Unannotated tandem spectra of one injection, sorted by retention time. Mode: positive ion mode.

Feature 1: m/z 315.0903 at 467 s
297.124, 8
297.083, 7
261.112, 10
243.086, 8
234.168, 7
233.116, 13
225.085, 8
215.109, 20
203.042, 21
197.094, 16
186.043, 7
185.037, 17
175.071, 8
173.096, 10
171.079, 7
169.098, 13
159.078, 9
157.045, 9
149.060, 36
147.081, 7
145.128, 9
139.035, 8
131.082, 7
129.005, 10
121.062, 25
119.090, 7
113.058, 26
111.049, 9
107.046, 11
105.071, 7
97.029, 100
95.091, 7
95.049, 30
93.070, 10
69.031, 18
67.054, 10

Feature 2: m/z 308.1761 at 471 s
241.079, 4
197.097, 3
177.053, 4
138.089, 11
136.077, 4
135.077, 3
132.050, 3
122.067, 15
121.065, 100
117.065, 3
113.092, 3
112.073, 2
107.082, 6
105.066, 3
103.055, 2
97.102, 4
97.024, 5
95.088, 2
93.070, 5
91.053, 10
81.068, 3
79.052, 3
69.032, 2
67.052, 2

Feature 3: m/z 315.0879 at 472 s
269.088, 9
243.104, 7
233.115, 10
215.108, 29
201.088, 8
199.107, 6
197.096, 22
187.110, 26
185.029, 6
171.088, 6
169.101, 16
159.113, 15
157.098, 11
156.086, 6
149.053, 13
147.079, 9
145.096, 7
143.081, 7
139.037, 6
135.078, 8
131.083, 12
131.009, 7
129.010, 12
123.041, 6
121.097, 7
121.066, 20
119.086, 15
117.068, 7
111.046, 10
97.028, 100
95.049, 48
93.069, 26
91.052, 10
83.046, 8
69.030, 11
67.054, 9

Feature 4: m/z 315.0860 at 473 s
243.096, 14
233.116, 16
225.088, 9
216.109, 12
215.108, 19
201.075, 9
197.095, 22
187.111, 30
185.096, 18
169.101, 21
165.092, 9
163.079, 8
159.113, 19
159.081, 11
159.024, 7
157.100, 9
155.068, 8
149.059, 7
147.083, 8
145.060, 8
139.033, 12
137.062, 9
129.010, 21
121.064, 17
119.086, 9
112.046, 7
111.047, 12
107.083, 8
105.070, 13
97.028, 100
95.088, 7
95.050, 79
93.067, 20
81.071, 10
69.032, 15
67.054, 21

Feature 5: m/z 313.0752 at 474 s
243.100, 5
233.110, 6
225.086, 5
215.109, 11
213.093, 5
201.080, 5
197.096, 7
195.074, 4
187.110, 5
185.097, 8
185.039, 4
161.020, 5
159.121, 6
159.080, 10
159.022, 17
157.104, 7
155.067, 9
143.081, 5
137.058, 10
135.079, 5
133.066, 6
131.091, 4
131.012, 4
129.009, 17
121.064, 8
111.044, 6
109.068, 4
105.068, 10
97.028, 45
96.050, 6
95.049, 100
93.070, 11
91.052, 6
79.059, 4
69.032, 5
67.054, 19

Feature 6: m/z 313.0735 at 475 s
295.119, 8
215.108, 6
213.109, 8
187.110, 9
185.096, 13
182.069, 7
167.084, 7
163.063, 8
159.119, 6
159.074, 7
159.020, 21
157.105, 8
155.067, 12
143.080, 10
142.072, 8
135.083, 6
131.006, 7
129.010, 15
119.086, 9
117.066, 11
111.044, 12
109.068, 6
105.071, 6
97.029, 55
96.070, 8
96.052, 7
95.049, 100
93.069, 16
91.052, 6
83.049, 6
81.032, 8
79.053, 5
77.037, 7
69.033, 7
67.053, 37
65.041, 7

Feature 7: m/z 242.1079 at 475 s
122.066, 7
121.064, 100
106.038, 4
105.033, 85
103.053, 13
94.073, 2
93.068, 17
91.055, 7
81.030, 2
77.037, 14

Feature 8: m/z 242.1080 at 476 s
122.068, 5
121.065, 100
107.050, 2
106.040, 9
105.033, 85
104.057, 3
103.053, 10
93.070, 13
91.053, 5
77.037, 17
74.011, 2

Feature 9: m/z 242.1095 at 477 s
122.068, 7
121.065, 100
106.036, 7
105.034, 68
104.057, 3
103.053, 13
95.049, 3
93.070, 16
91.055, 9
77.038, 17

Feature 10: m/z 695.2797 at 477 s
564.696, 5
471.157, 3
435.139, 4
417.271, 4
339.114, 7
311.097, 4
310.100, 5
309.097, 35
292.087, 11
291.085, 100
273.073, 8
246.091, 4
245.078, 9
208.135, 3
207.143, 23
201.056, 4
189.142, 4
178.053, 11
177.057, 50
168.036, 5
167.033, 76
139.049, 3
97.028, 29

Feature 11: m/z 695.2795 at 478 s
461.187, 4
434.128, 5
369.209, 4
355.079, 4
339.105, 5
310.098, 14
309.095, 48
293.082, 7
292.090, 18
291.087, 100
273.078, 9
246.084, 5
245.083, 15
225.157, 8
207.139, 38
178.055, 11
177.055, 80
167.034, 97
145.025, 6
98.024, 5
97.029, 40

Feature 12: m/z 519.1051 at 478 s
483.266, 2
426.169, 3
340.022, 3
273.069, 3
272.066, 11
271.152, 3
271.059, 100
231.050, 3
177.048, 3
159.026, 10
147.029, 3
145.052, 7
127.041, 17
109.028, 16
105.015, 3
99.044, 3
85.027, 16
81.034, 3
73.025, 3
69.030, 6

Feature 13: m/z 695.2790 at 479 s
578.737, 5
531.195, 4
415.222, 4
414.248, 4
310.203, 4
310.103, 5
309.101, 21
293.080, 4
292.088, 16
291.083, 100
273.073, 7
245.128, 3
245.075, 13
226.159, 4
207.138, 19
207.070, 8
189.124, 4
178.062, 4
177.055, 53
168.041, 6
167.032, 76
149.101, 4
97.028, 32

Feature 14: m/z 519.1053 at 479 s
272.061, 21
271.060, 100
231.059, 3
159.027, 11
147.025, 3
145.050, 7
128.048, 2
127.040, 21
121.063, 2
109.028, 9
105.014, 10
99.043, 4
97.028, 4
95.082, 2
87.010, 2
86.026, 2
85.028, 11
81.033, 3
69.034, 3

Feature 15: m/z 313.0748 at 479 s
213.092, 7
195.082, 5
185.095, 11
171.081, 3
169.111, 3
165.062, 3
163.077, 4
159.018, 19
157.099, 5
157.062, 3
155.070, 9
153.043, 4
149.060, 5
148.085, 3
143.087, 4
141.008, 4
137.059, 5
133.064, 4
131.005, 6
129.073, 3
129.009, 17
121.062, 4
113.065, 3
113.016, 3
111.043, 4
109.070, 3
105.072, 7
97.030, 24
96.053, 4
95.050, 100
93.069, 11
91.054, 7
81.070, 6
79.057, 5
77.037, 4
67.054, 35

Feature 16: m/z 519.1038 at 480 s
461.084, 1
272.060, 22
271.060, 100
231.061, 2
187.059, 1
177.035, 3
159.028, 8
147.027, 4
145.048, 13
129.017, 2
128.046, 2
127.038, 20
109.028, 6
105.018, 6
99.044, 3
98.034, 1
97.027, 5
87.007, 3
85.028, 9
81.033, 5
69.034, 3

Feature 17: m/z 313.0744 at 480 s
221.083, 3
213.120, 3
213.085, 3
195.087, 4
187.104, 4
185.102, 12
171.080, 3
170.081, 4
167.090, 5
165.045, 5
161.058, 4
159.110, 3
159.022, 13
157.101, 5
155.067, 7
155.025, 4
142.078, 6
141.012, 4
137.061, 6
133.062, 4
131.008, 3
129.069, 4
129.008, 10
117.012, 4
113.061, 7
109.067, 4
105.068, 4
97.028, 31
96.052, 4
95.049, 100
93.069, 16
91.052, 5
81.071, 3
79.056, 6
67.054, 31
65.039, 3

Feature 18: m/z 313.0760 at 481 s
223.081, 4
213.090, 18
203.105, 5
199.064, 6
197.091, 3
195.080, 4
185.096, 10
162.063, 5
161.018, 3
159.081, 4
159.022, 15
157.101, 8
155.068, 8
143.080, 4
137.058, 10
135.076, 3
133.065, 5
129.009, 18
127.039, 4
121.069, 5
119.044, 3
113.056, 6
113.015, 6
111.043, 7
109.058, 3
105.073, 4
97.029, 35
96.057, 5
95.093, 4
95.049, 100
93.071, 12
91.051, 5
81.070, 6
81.031, 6
79.052, 6
67.055, 27

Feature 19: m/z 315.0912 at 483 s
297.081, 6
243.103, 16
233.114, 9
225.095, 6
216.112, 6
215.106, 11
203.052, 10
201.062, 8
199.104, 7
197.093, 9
187.110, 9
185.096, 10
185.040, 16
169.100, 11
159.111, 8
159.081, 9
155.058, 5
149.061, 11
147.078, 11
135.077, 9
131.004, 6
129.009, 19
121.097, 9
121.064, 20
119.086, 8
113.060, 21
111.044, 14
105.068, 17
97.029, 100
96.053, 7
95.049, 59
93.071, 19
91.054, 11
79.052, 9
69.032, 10
67.054, 19

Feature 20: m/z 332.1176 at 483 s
315.106, 17
297.086, 26
281.073, 8
279.077, 8
271.093, 8
269.100, 6
261.108, 14
243.099, 12
233.124, 10
215.106, 25
203.049, 22
202.070, 6
201.067, 28
197.093, 10
187.104, 12
187.037, 6
185.036, 21
171.074, 6
161.018, 8
157.038, 8
149.086, 8
149.060, 18
129.013, 11
123.081, 8
121.102, 6
121.065, 11
119.082, 10
117.066, 6
113.058, 17
111.044, 16
107.049, 6
105.073, 9
97.028, 100
95.049, 30
93.071, 8
67.052, 6

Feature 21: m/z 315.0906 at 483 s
261.114, 5
243.102, 5
215.105, 18
203.049, 9
201.069, 7
197.097, 13
187.112, 8
187.033, 5
185.035, 14
169.103, 7
165.089, 8
159.116, 8
159.079, 6
157.041, 7
149.058, 12
147.081, 4
145.065, 4
143.085, 5
139.077, 4
129.010, 17
123.044, 4
121.066, 19
119.085, 10
113.059, 18
111.044, 15
107.048, 10
105.069, 8
98.032, 8
97.028, 100
95.049, 23
93.070, 15
91.054, 4
79.053, 6
77.039, 4
69.032, 8
67.053, 9

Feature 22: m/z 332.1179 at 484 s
316.098, 6
315.101, 18
299.088, 8
297.087, 28
280.077, 6
279.075, 15
271.089, 6
269.096, 11
261.113, 16
251.084, 6
243.101, 12
233.115, 10
215.107, 23
205.045, 6
203.049, 20
201.069, 22
197.094, 16
187.112, 10
185.035, 15
169.101, 7
165.092, 9
159.118, 6
149.060, 13
147.079, 11
139.073, 6
137.057, 7
129.012, 8
121.065, 17
119.085, 7
113.059, 16
111.043, 11
107.049, 7
98.030, 6
97.029, 100
95.049, 22
93.071, 7

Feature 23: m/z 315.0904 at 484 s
243.102, 5
233.122, 5
225.089, 7
215.106, 18
203.057, 7
201.068, 9
197.097, 11
187.111, 11
185.035, 12
173.098, 5
169.102, 10
165.090, 7
159.117, 5
159.077, 5
157.042, 6
149.060, 20
147.079, 7
145.099, 5
137.058, 5
129.010, 16
123.081, 5
123.043, 6
121.099, 5
121.065, 19
119.084, 8
113.058, 17
111.043, 15
107.050, 10
105.068, 8
98.032, 7
97.028, 100
95.048, 20
93.070, 18
79.054, 6
69.032, 7
67.053, 8

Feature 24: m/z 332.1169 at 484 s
317.100, 5
315.096, 21
299.092, 4
298.085, 4
297.089, 20
279.076, 9
269.094, 13
261.111, 20
251.087, 6
243.103, 16
233.125, 8
225.085, 7
216.109, 5
215.105, 27
205.045, 7
203.051, 17
201.069, 30
197.099, 15
187.109, 18
185.033, 21
149.062, 13
147.078, 6
137.058, 5
135.084, 7
129.008, 15
125.058, 5
121.097, 6
121.065, 11
119.086, 7
113.061, 15
111.043, 14
105.069, 9
98.031, 6
97.028, 100
95.048, 16
93.069, 9

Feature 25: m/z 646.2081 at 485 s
448.968, 1
387.226, 1
335.139, 2
334.120, 5
333.130, 2
332.125, 14
318.091, 4
317.100, 22
316.103, 14
315.098, 100
313.083, 2
297.093, 1
279.118, 1
261.127, 2
208.072, 1
207.054, 1

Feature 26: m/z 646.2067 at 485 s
355.100, 1
335.083, 1
334.121, 4
333.129, 2
332.125, 18
318.097, 1
317.097, 22
316.102, 18
315.098, 100
314.078, 1
207.073, 2

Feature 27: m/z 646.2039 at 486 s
508.238, 1
334.165, 2
334.118, 4
333.129, 2
332.124, 14
318.110, 2
317.095, 21
316.101, 13
315.100, 100
313.080, 2
279.126, 2
269.134, 1
261.107, 2
208.085, 2
207.069, 6
205.078, 1
97.028, 1

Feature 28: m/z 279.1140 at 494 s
243.101, 15
216.111, 11
215.105, 47
198.104, 8
197.097, 32
187.110, 24
185.097, 12
181.100, 8
173.093, 7
171.078, 8
170.107, 13
169.099, 47
165.083, 12
159.145, 8
159.112, 15
157.101, 9
156.089, 10
155.081, 14
150.064, 12
149.059, 100
147.081, 61
146.072, 14
145.099, 10
142.074, 12
135.041, 7
133.064, 7
131.048, 8
121.064, 9
119.087, 12
118.076, 17
107.055, 8
105.068, 13
97.029, 55
93.069, 11
91.053, 10
69.034, 10

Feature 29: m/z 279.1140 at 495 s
261.143, 7
244.114, 7
243.100, 21
231.115, 8
225.094, 13
216.113, 7
215.107, 34
213.088, 6
197.102, 37
187.109, 13
173.093, 6
171.118, 9
169.100, 33
165.092, 19
159.117, 8
157.099, 6
156.094, 8
154.079, 7
150.062, 7
149.060, 100
148.085, 6
147.081, 64
146.071, 19
143.081, 7
135.087, 11
131.097, 7
129.071, 6
121.065, 8
119.087, 9
118.073, 6
117.069, 11
105.069, 12
103.055, 6
97.030, 58
93.068, 9
91.057, 12

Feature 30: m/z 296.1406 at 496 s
261.107, 6
259.099, 7
244.105, 17
243.102, 73
241.075, 6
225.092, 14
216.108, 8
215.107, 39
213.090, 14
202.170, 6
200.111, 7
199.117, 9
197.098, 19
187.109, 16
173.093, 11
169.107, 16
169.056, 7
165.090, 13
159.119, 17
157.099, 6
150.075, 11
149.061, 100
148.092, 7
147.080, 82
146.070, 15
143.084, 9
135.083, 7
131.046, 8
121.067, 7
119.083, 19
117.071, 11
111.045, 9
105.069, 13
98.029, 9
97.029, 43
81.076, 8

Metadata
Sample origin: Eremophila rostrata
MS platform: micrOTOF-Q II
Preparation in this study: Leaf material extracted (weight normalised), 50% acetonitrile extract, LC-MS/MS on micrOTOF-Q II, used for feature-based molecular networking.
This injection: phylogenetic clade: ag; setting: eremean; material: leaf extract
Data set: Plant tribe Myoporeae: 291 species and subspecies
MassIVE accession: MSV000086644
